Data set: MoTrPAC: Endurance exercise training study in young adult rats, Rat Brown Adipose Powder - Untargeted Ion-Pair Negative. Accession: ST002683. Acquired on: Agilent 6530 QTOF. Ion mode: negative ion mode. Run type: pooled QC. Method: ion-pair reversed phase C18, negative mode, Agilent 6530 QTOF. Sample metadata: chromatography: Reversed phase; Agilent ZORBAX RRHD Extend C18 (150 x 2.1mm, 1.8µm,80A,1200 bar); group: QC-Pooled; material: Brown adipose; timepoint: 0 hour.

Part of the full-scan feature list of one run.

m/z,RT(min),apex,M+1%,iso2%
909.098,10.68,6.9e3,39,11
786.060,10.68,5.1e3,39,-
651.053,10.68,3.6e3,30,-
810.059,10.68,3.1e3,29,-
443.056,10.68,2.3e3,-,-
931.081,10.68,2.2e3,-,-
731.040,10.68,2.1e3,-,-
686.141,10.68,2.1e3,-,-
891.109,10.72,9.7e3,34,13
828.111,10.72,2.5e3,48,-
1035.170,10.72,2.5e3,44,-
882.116,10.72,2.2e3,25,-
982.071,10.73,5.5e3,-,-
885.091,10.73,2.6e3,-,-
497.066,10.73,2.6e3,-,-
591.031,10.75,6.0e3,25,-
495.102,10.75,5.1e3,62,-
976.085,10.75,3.4e3,44,-
620.021,10.77,5.7e3,-,-
241.074,10.77,2.5e3,-,-
745.031,10.77,2.0e3,-,-
660.013,10.78,7.0e3,19,-
776.073,10.78,3.2e3,-,-
514.039,10.80,4.4e3,18,-
504.944,10.80,4.1e3,-,-
1167.008,10.80,2.2e3,-,-
665.042,10.82,6.9e3,22,-
213.964,10.82,5.5e3,-,-
750.083,10.82,3.9e3,-,-
146.966,10.82,3.3e3,-,-
917.063,10.82,2.5e3,-,-
484.028,10.83,3.4e3,-,-
417.121,10.87,2.5e3,-,-
533.028,10.87,2.4e3,-,-
352.968,10.88,7.4e3,-,-
755.075,10.88,3.3e3,-,-
634.931,10.90,3.3e3,-,-
881.946,10.90,2.8e3,30,-
758.063,10.90,2.4e3,33,-
1100.912,10.90,2.0e3,-,-
859.964,10.92,6.4e3,25,-
628.912,10.92,3.8e3,-,-
713.169,10.92,2.4e3,-,-
1094.896,10.92,2.1e3,-,-
606.931,10.93,9.8e3,20,7
1072.913,10.93,6.7e3,28,17
624.905,10.93,3.3e3,-,-
989.957,10.93,2.8e3,36,-
625.939,10.93,2.7e3,-,-
1042.951,10.95,3.1e3,32,-
623.924,10.95,2.1e3,-,-
1068.903,10.97,7.1e3,35,47
561.908,10.97,5.2e3,21,44
520.006,10.97,4.4e3,-,-
1049.983,10.97,4.3e3,-,-
793.929,10.97,2.5e3,-,-
587.979,10.97,2.2e3,-,-
652.046,10.98,1.1e4,24,9
771.947,10.98,1.0e4,19,-
1159.043,10.98,2.9e3,55,-
264.952,10.98,2.8e3,-,-
739.203,11.00,4.4e3,35,-
1063.903,11.00,2.1e3,-,-
835.040,11.02,6.1e3,27,11
590.931,11.02,5.4e3,-,-
542.990,11.02,2.7e3,-,-
529.976,11.02,2.7e3,-,-
618.924,11.02,2.3e3,-,-
1087.880,11.03,4.3e3,42,20
790.135,11.03,2.3e3,-,-
576.912,11.03,2.1e3,-,-
1078.930,11.05,6.7e3,31,34
824.179,11.05,2.2e3,35,-
622.909,11.05,2.0e3,-,-
549.952,11.07,3.9e3,-,-
1100.914,11.07,3.6e3,32,18
634.930,11.08,4.4e3,-,-
643.878,11.08,2.5e3,32,-
697.924,11.08,2.2e3,-,-
59.015,11.10,3.9e3,-,-
719.908,11.10,3.3e3,-,-
222.081,11.10,2.2e3,-,-
1147.133,11.12,3.2e3,46,-
1000.108,11.12,2.8e3,47,48
812.119,11.12,2.3e3,-,-
784.072,11.13,4.2e3,38,-
772.177,11.13,3.6e3,27,-
804.884,11.13,2.0e3,-,-
683.128,11.15,9.2e3,-,-
146.966,11.15,7.3e3,-,-
998.096,11.15,2.4e3,48,-
1099.124,11.17,5.0e3,46,-
100.934,11.27,6.2e3,-,-
63.993,11.27,4.9e3,-,-
395.150,11.27,3.2e3,-,-
241.010,11.27,2.7e3,-,-
162.982,11.27,2.4e3,-,-
130.992,11.27,2.3e3,-,-
561.542,11.28,4.5e3,44,-
62.988,11.28,4.1e3,-,-
1097.633,11.30,7.8e3,94,-
226.995,11.30,3.6e3,-,-
207.012,11.30,3.1e3,-,-
1109.124,11.32,5.6e3,43,32
1090.151,11.32,2.4e3,52,30
1127.100,11.33,4.6e3,40,47
1108.623,11.33,2.5e3,86,41
618.204,11.33,2.0e3,-,-
59.015,11.35,1.0e4,-,-
784.150,11.35,3.0e3,38,-
1131.108,11.35,3.0e3,42,-
1112.131,11.35,2.2e3,-,-
1014.155,11.37,8.4e3,33,23
1104.150,11.37,6.5e3,95,-
1115.644,11.37,3.4e3,46,-
1036.137,11.37,3.0e3,43,-
1015.302,11.37,2.0e3,49,-
1159.103,11.38,9.0e3,37,22
836.075,11.38,7.1e3,23,14
229.941,11.38,7.0e3,-,-
717.999,11.38,2.0e3,-,-
788.090,11.40,5.9e3,28,-
858.059,11.40,2.8e3,38,-
798.098,11.40,2.3e3,-,-
880.040,11.40,2.1e3,-,-
527.971,11.42,7.7e3,-,-
612.948,11.42,5.4e3,19,-
1125.120,11.42,4.0e3,86,-
634.931,11.42,2.4e3,-,-
1103.148,11.43,7.8e3,-,-
426.023,11.43,3.0e3,-,-
1047.273,11.47,6.0e3,44,25
399.323,11.47,5.9e3,25,-
402.298,11.47,5.7e3,23,-
890.029,11.47,4.6e3,35,17
116.928,11.47,3.2e3,-,-
719.908,11.47,2.4e3,-,-
996.989,11.47,2.2e3,-,-
804.887,11.47,2.1e3,-,-
868.047,11.48,1.0e4,29,16
339.302,11.48,3.2e3,28,-
422.530,11.48,2.7e3,43,-
912.010,11.48,2.6e3,-,-
415.212,11.48,2.2e3,-,-
560.276,11.48,2.2e3,-,-
266.107,11.50,2.2e3,-,-
366.265,11.53,1.0e4,26,-
1026.154,11.53,9.2e3,48,22
231.944,11.53,4.0e3,-,-
1048.136,11.53,3.6e3,46,25
927.123,11.55,3.3e3,94,39
369.240,11.55,2.3e3,-,-
637.286,11.57,3.5e3,40,-
849.510,11.57,2.7e3,-,-
818.012,11.58,7.4e3,62,-
866.159,11.58,3.9e3,25,-
1042.150,11.60,6.6e3,43,22
1064.129,11.60,2.5e3,40,25
784.151,11.62,8.1e3,38,11
856.086,11.65,7.2e3,26,21
343.260,11.65,2.5e3,-,-
878.067,11.65,2.3e3,33,-
1144.169,11.67,7.8e3,44,24
560.591,11.67,4.4e3,38,-
1166.150,11.67,3.3e3,46,30
168.990,11.68,6.7e3,-,-
477.184,11.68,6.0e3,-,-
357.312,11.73,3.4e3,19,-
1104.176,11.73,3.1e3,36,-
288.979,11.75,5.9e3,-,-
62.987,11.80,2.1e3,-,-
726.119,11.80,2.1e3,62,-
725.118,11.82,6.1e3,68,-
485.334,11.82,2.3e3,-,-
259.002,11.83,2.8e3,-,-
339.302,11.85,1.1e4,30,-
244.986,11.92,4.4e3,-,-
180.990,11.92,2.9e3,-,-
996.743,11.97,3.6e3,-,-
276.993,11.97,2.2e3,-,-
486.876,11.98,7.2e3,-,-
656.832,12.00,6.7e3,-,-
741.809,12.00,5.6e3,-,-
343.260,12.00,4.4e3,37,-
357.312,12.00,3.3e3,28,-
571.854,12.02,6.8e3,-,-
826.787,12.02,4.8e3,-,-
911.765,12.03,4.4e3,-,-
1081.720,12.03,3.4e3,-,-
1166.699,12.03,3.3e3,-,-
211.135,12.06,2.1e3,-,-
432.272,12.08,6.9e3,28,-
387.025,12.10,2.5e3,-,-
390.002,12.10,2.3e3,-,-
305.023,12.10,2.2e3,-,-
463.017,12.11,4.7e3,-,-
143.992,12.11,3.2e3,-,-
299.007,12.13,4.8e3,-,-
222.953,12.13,4.3e3,-,-
219.978,12.15,6.0e3,-,-
